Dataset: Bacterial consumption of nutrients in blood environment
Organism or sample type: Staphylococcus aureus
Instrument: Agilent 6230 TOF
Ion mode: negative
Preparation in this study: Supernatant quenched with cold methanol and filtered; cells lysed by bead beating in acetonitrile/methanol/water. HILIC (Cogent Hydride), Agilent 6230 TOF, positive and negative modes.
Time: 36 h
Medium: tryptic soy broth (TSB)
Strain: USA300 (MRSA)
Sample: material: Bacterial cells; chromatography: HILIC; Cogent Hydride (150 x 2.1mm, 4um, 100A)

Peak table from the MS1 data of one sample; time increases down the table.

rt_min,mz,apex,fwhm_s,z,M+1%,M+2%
4.19,253.047,6.9e3,4,-,-,-
4.20,475.154,3.6e4,22,1,32,-
4.20,538.357,3.5e4,26,-,-,-
4.20,331.156,2.6e4,12,-,-,-
4.20,139.014,2.5e4,17,-,-,-
4.20,275.097,2.4e4,17,-,-,-
4.20,458.244,1.4e4,8,-,-,-
4.20,573.306,1.1e4,25,-,-,-
4.20,174.027,1.0e4,7,-,-,-
4.20,542.288,9.8e3,5,-,-,-
4.20,406.190,9.6e3,29,-,-,-
4.20,210.072,9.5e3,23,-,-,-
4.20,559.244,9.0e3,22,-,-,-
4.20,535.244,8.0e3,13,-,-,-
4.22,603.265,3.3e4,43,-,-,-
4.22,367.161,2.0e4,7,-,-,-
4.22,511.130,1.7e4,22,-,-,-
4.22,354.141,1.6e4,28,-,-,-
4.22,360.167,1.5e4,24,-,-,-
4.22,93.041,1.3e4,20,-,-,-
4.22,589.289,1.0e4,22,-,-,-
4.22,356.126,9.4e3,7,-,-,-
4.22,363.141,8.2e3,6,-,-,-
4.22,577.314,6.7e3,8,-,-,-
4.24,180.063,2.0e4,40,-,-,-
4.24,547.228,1.1e4,51,-,-,-
4.24,424.179,1.0e4,8,-,-,-
4.24,231.014,1.0e4,22,-,-,-
4.24,783.477,9.8e3,23,-,-,-
4.24,517.206,9.6e3,26,-,-,-
4.24,602.298,9.1e3,10,-,-,-
4.24,201.043,8.9e3,8,-,-,-
4.24,484.214,7.0e3,16,-,-,-
4.24,677.543,6.7e3,28,-,-,-
4.24,679.370,6.7e3,16,-,-,-
4.24,204.972,6.5e3,36,-,-,-
4.25,482.156,4.6e4,21,-,-,-
4.25,378.171,3.1e4,55,-,-,-
4.25,507.242,2.4e4,42,-,-,-
4.25,243.132,2.3e4,47,-,-,-
4.25,405.193,2.2e4,26,-,-,-
4.25,555.240,2.1e4,46,-,-,-
4.25,322.121,2.0e4,51,-,-,-
4.25,302.084,1.9e4,15,-,-,-
4.25,263.097,1.8e4,21,-,-,-
4.25,735.450,1.7e4,68,1,59,52
4.25,538.232,1.7e4,24,-,-,-
4.25,624.302,1.6e4,33,-,-,-
4.25,392.182,1.4e4,9,-,-,-
4.25,128.034,1.3e4,99,-,-,-
4.25,269.139,1.3e4,15,-,-,-
4.25,410.162,1.2e4,21,-,-,-
4.25,321.111,1.2e4,11,-,-,-
4.25,440.291,1.2e4,40,-,-,-
4.25,542.300,1.1e4,9,-,-,-
4.25,342.165,9.5e3,7,-,-,-
4.25,508.236,9.2e3,9,-,-,-
4.25,279.992,8.7e3,14,-,-,-
4.25,335.105,8.6e3,6,-,-,-
4.25,104.953,8.3e3,77,-,-,-
4.25,382.139,8.1e3,13,-,-,-
4.25,504.254,8.0e3,26,-,-,-
4.25,566.280,7.6e3,32,-,-,-
4.25,181.020,7.6e3,37,-,-,-
4.25,751.431,7.6e3,7,-,-,-
4.25,899.413,7.2e3,10,-,-,-
4.25,619.314,6.8e3,9,-,-,-
4.27,350.126,3.3e4,13,-,-,-
4.27,166.016,2.9e4,11,-,-,-
4.27,357.105,1.9e4,8,-,-,-
4.27,202.045,1.8e4,23,-,-,-
4.27,408.173,1.8e4,24,-,-,-
4.27,430.157,1.8e4,13,-,-,-
4.27,248.050,1.5e4,35,-,-,-
4.27,359.107,1.3e4,27,-,-,-
4.27,575.323,1.3e4,28,-,-,-
4.27,576.316,1.1e4,27,-,-,-
4.27,558.290,9.3e3,15,-,-,-
4.27,211.032,7.9e3,27,-,-,-
4.27,264.996,7.7e3,26,-,-,-
4.27,545.233,6.4e3,5,-,-,-
4.27,518.240,6.3e3,16,-,-,-
4.29,301.138,2.4e4,12,-,-,-
4.29,166.061,1.9e4,22,-,-,-
4.29,291.100,1.8e4,12,-,-,-
4.29,94.924,1.7e4,56,-,-,-
4.29,711.330,1.6e4,18,1,50,-
4.29,466.251,1.6e4,17,-,-,-
4.29,502.260,1.4e4,19,-,-,-
4.29,219.044,1.3e4,15,-,-,-
4.29,494.226,1.3e4,11,-,-,-
4.29,746.407,1.2e4,32,-,-,-
4.29,534.284,1.1e4,33,-,-,-
4.29,500.219,1.0e4,9,-,-,-
4.29,656.295,9.4e3,34,-,-,-
4.29,832.460,9.2e3,32,-,-,-
4.29,600.285,8.6e3,31,-,-,-
4.29,411.128,8.5e3,10,-,-,-
4.29,548.277,8.3e3,17,-,-,-
4.29,591.286,7.8e3,17,-,-,-
4.29,232.055,6.7e3,5,-,-,-
4.30,444.179,3.8e4,25,-,-,-
4.30,439.286,3.7e4,37,-,-,-
4.30,436.233,2.9e4,49,-,-,-
4.30,92.927,2.7e4,51,-,-,-
4.30,466.143,2.7e4,12,-,-,-
4.30,652.330,2.3e4,15,1,47,-
4.30,146.964,2.1e4,23,-,-,-
4.30,400.159,1.8e4,55,-,-,-
4.30,267.091,1.6e4,48,-,-,-
4.30,654.312,1.6e4,17,1,51,-
4.30,604.262,1.6e4,15,-,-,-
4.30,594.289,1.5e4,21,1,43,-
4.30,352.129,1.5e4,23,-,-,-
4.30,423.204,1.4e4,10,-,-,-
4.30,372.085,1.3e4,12,-,-,-
4.30,311.163,1.3e4,116,-,-,-
4.30,556.295,1.3e4,24,-,-,-
4.30,416.211,1.2e4,25,-,-,-
4.30,452.133,1.1e4,11,-,-,-
4.30,492.238,1.1e4,11,-,-,-
4.30,438.210,1.0e4,14,-,-,-
4.30,65.999,1.0e4,72,-,-,-
4.30,255.040,9.8e3,11,-,-,-
4.30,625.307,9.4e3,33,-,-,-
4.30,387.179,9.3e3,6,-,-,-
4.30,177.063,8.7e3,65,-,-,-
4.30,121.943,8.5e3,13,-,-,-
4.30,306.114,8.5e3,4,-,-,-
4.30,516.244,7.7e3,12,-,-,-
4.30,268.901,7.7e3,17,-,-,-
4.30,568.309,7.3e3,37,-,-,-
4.32,238.993,4.3e4,9,-,-,-
4.32,116.927,3.7e4,74,-,-,-
4.32,574.328,3.3e4,44,-,-,-
4.32,376.189,2.7e4,17,-,-,-
4.32,119.946,2.7e4,20,-,-,-
4.32,521.234,2.6e4,17,1,48,-
4.32,596.284,2.6e4,64,1,48,54
4.32,413.228,2.2e4,6,-,-,-
4.32,334.113,1.9e4,13,-,-,-
4.32,427.201,1.9e4,8,-,-,-
4.32,511.289,1.8e4,42,-,-,-
4.32,483.210,1.7e4,19,-,-,-
4.32,649.512,1.7e4,45,1,50,-
4.32,519.227,1.4e4,12,-,-,-
4.32,515.235,1.4e4,24,-,-,-
4.32,578.300,1.2e4,37,-,-,-
4.32,164.011,1.1e4,91,-,-,-
4.32,372.207,1.1e4,12,-,-,-
4.32,572.293,1.0e4,13,-,-,-
4.32,338.127,8.7e3,14,-,-,-
4.32,431.187,8.6e3,21,-,-,-
4.32,398.161,8.1e3,19,-,-,-
4.32,496.216,7.4e3,24,-,-,-
4.32,636.313,6.9e3,34,-,-,-
4.32,659.359,6.7e3,4,-,-,-
4.34,178.026,5.0e4,10,-,-,-
4.34,531.242,3.8e4,15,1,35,-
4.34,437.231,3.7e4,51,-,-,-
4.34,370.091,3.0e4,14,-,-,-
4.34,511.233,3.0e4,36,-,-,-
4.34,456.222,2.2e4,31,-,-,-
4.34,102.956,2.2e4,94,-,-,-
4.34,428.177,2.0e4,49,-,-,-
4.34,261.082,2.0e4,6,-,-,-
4.34,146.028,1.9e4,12,-,-,-
4.34,180.025,1.9e4,9,-,-,-
4.34,495.224,1.9e4,35,-,-,-
4.34,302.088,1.7e4,9,-,-,-
4.34,396.167,1.7e4,30,-,-,-
4.34,539.353,1.6e4,42,-,-,-
4.34,610.293,1.4e4,64,1,56,-
4.34,281.095,1.2e4,21,-,-,-
4.34,618.307,1.2e4,62,-,-,-
4.34,438.218,1.1e4,7,-,-,-
4.34,611.192,1.1e4,24,-,-,-
4.34,571.246,9.0e3,19,-,-,-
4.34,880.441,8.9e3,8,-,-,-
4.34,564.306,8.6e3,30,-,-,-
4.34,201.047,8.4e3,11,-,-,-
4.34,688.311,8.2e3,12,-,-,-
4.34,569.245,7.9e3,16,-,-,-
4.34,831.460,7.9e3,21,-,-,-
4.34,562.293,7.2e3,20,-,-,-
4.35,130.956,4.7e4,62,-,-,-
4.35,230.011,4.3e4,31,-,-,-
4.35,142.049,4.0e4,11,-,-,-
4.35,426.179,3.7e4,32,-,-,-
4.35,493.232,3.5e4,53,-,-,-
4.35,319.121,3.1e4,10,-,-,-
4.35,481.241,2.8e4,18,-,-,-
4.35,256.045,2.6e4,8,-,-,-
4.35,458.258,2.1e4,6,-,-,-
4.35,513.243,2.0e4,53,-,-,-
4.35,303.150,2.0e4,5,-,-,-
4.35,491.235,1.6e4,34,-,-,-
4.35,320.130,1.6e4,11,-,-,-
4.35,337.126,1.5e4,14,-,-,-
4.35,506.259,1.2e4,18,-,-,-
4.35,346.147,1.1e4,14,-,-,-
4.35,500.213,1.1e4,6,-,-,-
4.35,592.287,1.1e4,16,-,-,-
4.35,255.036,1.0e4,8,-,-,-
4.35,734.377,1.0e4,16,-,-,-
4.35,580.281,9.5e3,18,-,-,-
4.35,361.139,8.2e3,11,-,-,-
4.35,335.100,7.6e3,10,-,-,-
4.35,561.277,7.0e3,7,-,-,-
4.35,117.019,6.8e3,8,-,-,-
4.37,208.933,4.1e4,27,-,-,-
4.37,317.136,2.5e4,12,-,-,-
4.37,376.181,2.1e4,5,-,-,-
4.37,441.198,2.1e4,30,-,-,-
4.37,782.457,1.6e4,12,-,-,-
4.37,311.108,1.5e4,30,-,-,-
4.37,573.310,1.4e4,33,-,-,-
4.37,175.982,1.3e4,119,-,-,-
4.37,306.020,1.1e4,12,-,-,-
4.37,192.939,1.1e4,58,-,-,-
4.37,452.216,9.4e3,8,-,-,-
4.37,1021.595,9.2e3,16,-,-,-
4.37,968.007,7.6e3,47,-,-,-
4.37,545.242,7.0e3,23,-,-,-
4.37,626.299,6.7e3,15,-,-,-
4.39,208.970,4.3e4,40,-,-,-
4.39,327.115,4.0e4,9,-,-,-
4.39,352.137,1.7e4,6,-,-,-
4.39,292.114,1.0e4,25,-,-,-
4.39,318.121,1.0e4,13,-,-,-
4.39,622.301,8.5e3,13,-,-,-
4.40,328.184,4.3e4,34,-,-,-
4.40,443.240,3.4e4,40,-,-,-
4.40,287.134,3.1e4,7,-,-,-
4.40,478.214,2.6e4,12,-,-,-
4.40,351.095,2.3e4,25,-,-,-
4.40,300.154,2.1e4,22,-,-,-
4.40,140.985,2.0e4,107,-,-,-
4.40,170.943,1.8e4,59,-,-,-
4.40,293.107,1.7e4,10,-,-,-
4.40,197.965,1.3e4,5,-,-,-
4.40,290.133,1.2e4,18,-,-,-
4.40,316.044,1.0e4,8,-,-,-
4.40,411.118,1.0e4,11,-,-,-
4.40,503.250,9.8e3,22,-,-,-
4.40,533.221,9.4e3,5,-,-,-
4.40,270.089,8.4e3,12,-,-,-
4.40,385.140,8.1e3,11,-,-,-
4.40,286.947,7.5e3,8,-,-,-
4.40,565.289,6.4e3,8,-,-,-
4.42,309.116,3.1e4,41,-,-,-
4.42,291.091,2.1e4,10,-,-,-
4.42,520.266,1.3e4,9,-,-,-
4.42,402.217,1.2e4,7,-,-,-
4.42,371.129,7.5e3,15,-,-,-
4.42,432.203,7.2e3,21,-,-,-
4.42,283.094,6.7e3,11,-,-,-
4.42,306.918,6.6e3,11,-,-,-
4.42,316.948,6.2e3,12,-,-,-
4.44,315.135,1.3e4,6,-,-,-
4.44,486.241,1.0e4,7,-,-,-
4.44,369.131,7.9e3,4,-,-,-
4.44,588.287,6.6e3,7,-,-,-
4.44,308.100,5.8e3,8,-,-,-
4.45,93.007,4.3e4,99,-,-,-
4.45,329.152,1.9e4,5,-,-,-
4.45,536.203,1.1e4,10,-,-,-
4.45,800.435,9.6e3,32,-,-,-
4.45,103.001,9.5e3,53,-,-,-
4.45,592.276,8.3e3,5,-,-,-
4.45,176.091,7.7e3,19,-,-,-
4.47,316.149,1.9e4,12,-,-,-
4.47,513.235,1.8e4,16,-,-,-
4.47,642.280,1.2e4,19,-,-,-
4.47,537.213,7.9e3,11,-,-,-
4.47,739.197,7.0e3,10,-,-,-
4.49,273.142,3.1e4,7,-,-,-
4.49,439.281,1.9e4,4,-,-,-
4.49,451.064,1.8e4,13,-,-,-
4.49,461.088,1.3e4,12,-,-,-
4.49,491.226,1.3e4,9,-,-,-
4.49,747.234,1.2e4,8,-,-,-
4.49,471.196,1.1e4,5,-,-,-
4.49,255.057,8.2e3,6,-,-,-
4.49,511.060,7.5e3,8,-,-,-
4.49,558.280,7.3e3,12,-,-,-
4.49,510.237,6.2e3,11,-,-,-
4.49,500.296,6.0e3,6,-,-,-
4.50,449.060,2.7e4,14,-,-,-
4.50,451.059,2.0e4,11,-,-,-
4.50,473.061,1.9e4,14,-,-,-
4.50,527.077,1.3e4,13,-,-,-
4.50,296.104,1.0e4,16,-,-,-
4.50,594.244,9.6e3,12,-,-,-
4.50,521.087,8.0e3,8,-,-,-
4.50,533.228,6.5e3,7,-,-,-
4.52,132.921,4.8e4,9,-,-,-
4.52,459.092,3.0e4,12,-,-,-
4.52,423.211,1.9e4,20,-,-,-
4.52,130.086,1.1e4,41,-,-,-
4.52,369.103,1.0e4,12,-,-,-
4.52,564.301,8.5e3,12,-,-,-
4.52,306.116,7.1e3,11,-,-,-
4.52,147.028,6.9e3,15,-,-,-
4.54,528.285,1.8e4,7,-,-,-
4.54,537.110,1.5e4,13,-,-,-
4.54,615.264,1.5e4,15,1,60,-
4.54,509.229,1.0e4,7,-,-,-
4.54,452.200,9.5e3,7,-,-,-
4.54,643.299,7.0e3,11,-,-,-
4.54,517.048,6.9e3,5,-,-,-
4.54,414.190,6.7e3,7,-,-,-
4.55,781.402,5.0e4,13,1,46,27
4.55,453.102,2.5e4,14,-,-,-
4.55,422.130,2.0e4,5,-,-,-
4.55,717.214,1.5e4,15,-,-,-
4.55,384.152,1.0e4,7,-,-,-
4.55,218.046,8.1e3,7,-,-,-
4.55,626.289,7.6e3,9,-,-,-
4.55,550.353,6.5e3,8,-,-,-
4.57,455.103,3.4e4,30,-,-,-
4.57,593.226,2.8e4,17,-,-,-
4.57,585.259,1.8e4,15,-,-,-
4.57,765.373,1.8e4,15,1,58,-
4.57,531.238,1.7e4,6,-,-,-
4.57,307.090,1.5e4,18,-,-,-
4.57,520.274,1.4e4,15,-,-,-
4.57,348.090,1.4e4,8,-,-,-
4.57,684.319,1.2e4,17,-,-,-
4.57,504.182,9.2e3,8,-,-,-
4.57,622.292,8.1e3,12,-,-,-
4.57,1025.529,7.9e3,10,-,-,-
4.57,410.150,6.2e3,7,-,-,-
4.59,404.109,3.2e4,14,-,-,-
4.59,387.120,2.3e4,10,-,-,-
4.59,459.242,1.7e4,17,-,-,-
4.59,954.214,1.5e4,12,-,-,-
4.59,427.255,1.4e4,10,-,-,-
4.59,381.109,1.2e4,5,-,-,-
4.59,798.406,1.0e4,22,-,-,-
4.59,490.256,1.0e4,7,-,-,-
4.59,683.316,8.4e3,19,-,-,-
4.59,579.205,7.9e3,8,-,-,-
4.59,622.283,7.0e3,8,-,-,-
4.59,589.310,6.1e3,5,-,-,-
4.60,137.034,4.6e4,7,-,-,-
4.60,910.252,4.5e4,10,1,42,19
4.60,758.249,4.0e4,6,1,43,-
4.60,304.071,2.5e4,8,-,-,-
4.60,380.162,1.7e4,35,-,-,-
4.60,184.019,1.7e4,23,-,-,-
4.60,682.267,1.2e4,11,-,-,-
4.62,932.233,3.0e4,11,1,42,-
4.62,500.195,2.3e4,16,-,-,-
4.62,329.092,1.8e4,6,-,-,-
4.62,266.103,1.7e4,49,-,-,-
4.62,443.631,1.7e4,12,-,-,-
4.62,331.146,8.8e3,6,-,-,-
4.62,182.032,6.2e3,8,-,-,-
4.62,619.204,6.0e3,8,-,-,-
4.64,404.196,2.3e4,11,-,-,-
4.64,442.184,2.1e4,10,-,-,-
4.64,713.217,1.5e4,13,-,-,-
4.64,396.158,1.5e4,10,-,-,-
4.64,339.103,1.1e4,4,-,-,-
4.64,146.922,7.5e3,12,-,-,-
4.64,303.932,6.4e3,5,-,-,-
4.65,265.094,3.6e4,58,-,-,-
4.65,691.239,3.3e4,12,1,38,-
4.65,753.238,1.4e4,14,-,-,-
4.65,585.269,1.3e4,4,-,-,-
4.65,292.123,1.1e4,11,-,-,-
4.65,230.119,9.6e3,23,-,-,-
4.65,247.968,8.7e3,12,-,-,-
4.65,196.047,8.4e3,9,-,-,-
4.65,272.067,7.9e3,9,-,-,-
4.65,535.167,7.5e3,6,-,-,-
4.65,699.295,7.3e3,5,-,-,-
4.65,587.267,6.2e3,10,-,-,-
4.67,348.165,2.1e4,12,-,-,-
4.67,150.041,1.7e4,10,-,-,-
4.67,213.035,1.0e4,7,-,-,-
4.67,775.217,9.9e3,10,-,-,-
4.67,1037.989,6.8e3,6,-,-,-
4.67,588.276,6.4e3,4,-,-,-
4.69,275.122,3.1e4,11,-,-,-
4.69,343.109,2.5e4,11,-,-,-
4.69,373.122,2.3e4,36,-,-,-
4.69,258.022,2.1e4,8,-,-,-
4.69,313.094,1.9e4,12,-,-,-
4.69,188.017,1.8e4,11,-,-,-
4.69,243.976,9.4e3,4,-,-,-
4.69,133.923,8.5e3,22,-,-,-
4.69,438.205,7.4e3,6,-,-,-
4.69,301.935,7.2e3,7,-,-,-
4.70,296.107,1.1e4,7,-,-,-
4.70,296.050,9.7e3,7,-,-,-
4.72,365.106,4.5e4,4,-,-,-
4.72,365.160,3.3e4,4,-,-,-
4.72,422.201,1.6e4,7,-,-,-
